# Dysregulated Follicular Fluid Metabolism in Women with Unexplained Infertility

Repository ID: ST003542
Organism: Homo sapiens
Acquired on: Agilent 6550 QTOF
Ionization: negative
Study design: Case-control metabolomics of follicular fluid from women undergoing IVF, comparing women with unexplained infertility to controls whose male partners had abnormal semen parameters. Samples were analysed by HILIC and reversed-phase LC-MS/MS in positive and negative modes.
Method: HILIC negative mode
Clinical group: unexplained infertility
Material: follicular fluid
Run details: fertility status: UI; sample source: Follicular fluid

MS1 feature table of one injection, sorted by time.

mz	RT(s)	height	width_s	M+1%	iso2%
255.8216	1012	2.5e4	19	-	-
257.8185	1012	2.5e4	19	-	-
184.8755	1012	3.9e3	20	-	-
371.9048	1012	2.0e3	20	-	-
222.8419	1012	1.8e3	22	-	-
335.9284	1012	1.6e3	67	-	-
253.8264	1012	1.4e3	20	-	-
186.8723	1012	1.3e3	25	-	-
261.8134	1012	1.2e3	23	-	-
166.8335	1015	9.0e3	22	10	-
163.8387	1015	6.8e3	25	-	-
165.8358	1015	2.6e3	19	-	-
160.8416	1019	1.8e5	132	-	-
162.8386	1019	1.7e5	133	-	-
164.8355	1019	5.2e4	135	-	-
158.8458	1019	9.3e3	134	-	-
170.8328	1027	1.7e5	29	-	-
172.8302	1027	1.4e5	29	-	-
168.8357	1027	1.1e5	29	-	-
174.8277	1027	5.9e4	29	-	-
176.8250	1027	1.4e4	29	3	-
173.8303	1027	8.4e3	29	-	-
171.8331	1027	8.1e3	30	-	-
175.8272	1028	2.9e3	29	-	-
136.8685	1030	1.4e3	15	-	-
178.8224	1032	1.5e3	24	-	-
176.0429	1052	1.3e3	108	-	-
132.8811	1056	2.3e3	11	-	-
175.0422	1062	1.0e4	110	-	-
249.0374	1062	2.9e3	73	13	-
247.0400	1068	5.5e3	89	13	-
330.9198	1077	1.5e3	82	-	-
220.8406	1079	1.7e3	11	-	-
159.8451	1079	1.2e3	18	-	-
182.9537	1084	1.4e3	79	-	-
220.8446	1087	2.1e3	49	-	-
130.8883	1092	9.2e3	93	-	-
134.8849	1096	1.2e3	32	-	-
260.9304	1097	1.3e3	88	-	-
234.9318	1100	1.3e3	69	-	-
128.8912	1104	8.6e3	95	14	-
306.9371	1104	1.8e3	87	-	-
148.8627	1106	8.7e3	108	-	-
131.8891	1106	1.2e3	92	-	-
198.9527	1107	1.8e3	77	-	-
406.9020	1108	1.1e3	82	-	-
132.8840	1109	4.5e3	84	12	-
184.9502	1110	1.4e3	66	-	-
146.8659	1113	2.5e4	106	-	-
228.9590	1113	1.4e3	53	-	-
210.9481	1119	1.3e3	101	-	-
134.8939	1120	1.3e3	22	-	-
312.8810	1123	2.1e3	72	-	-
118.0293	1128	1.2e3	57	-	-
150.8599	1130	2.0e3	75	-	-
262.7834	1130	1.3e3	71	-	-
314.8788	1131	1.6e3	83	-	-
200.9203	1131	1.4e3	67	-	-
246.9257	1140	1.3e3	20	-	-
204.8249	1141	1.3e3	40	-	-
134.8647	1142	7.0e3	12	-	-
132.8677	1143	6.3e3	17	-	-
136.8620	1143	3.1e3	12	-	-
146.0450	1144	1.2e3	6	-	-
338.1183	1145	1.6e3	6	-	-
177.8440	1145	1.4e3	63	-	-
168.9478	1146	1.4e3	164	-	-
127.8691	1151	1.5e3	91	-	-
161.8454	1153	2.4e3	39	-	-
179.8404	1153	1.2e3	146	-	-
203.0814	1154	1.2e3	62	-	-
209.8326	1162	1.3e3	46	-	-
245.0920	1164	1.3e4	104	-	-
246.0950	1167	2.3e3	84	-	-
161.8431	1190	1.9e3	9	-	-
306.0750	1194	1.2e3	33	-	-
303.0509	1200	1.2e3	112	-	-
247.0403	1238	1.3e3	146	-	-
177.8438	1301	1.2e3	47	-	-
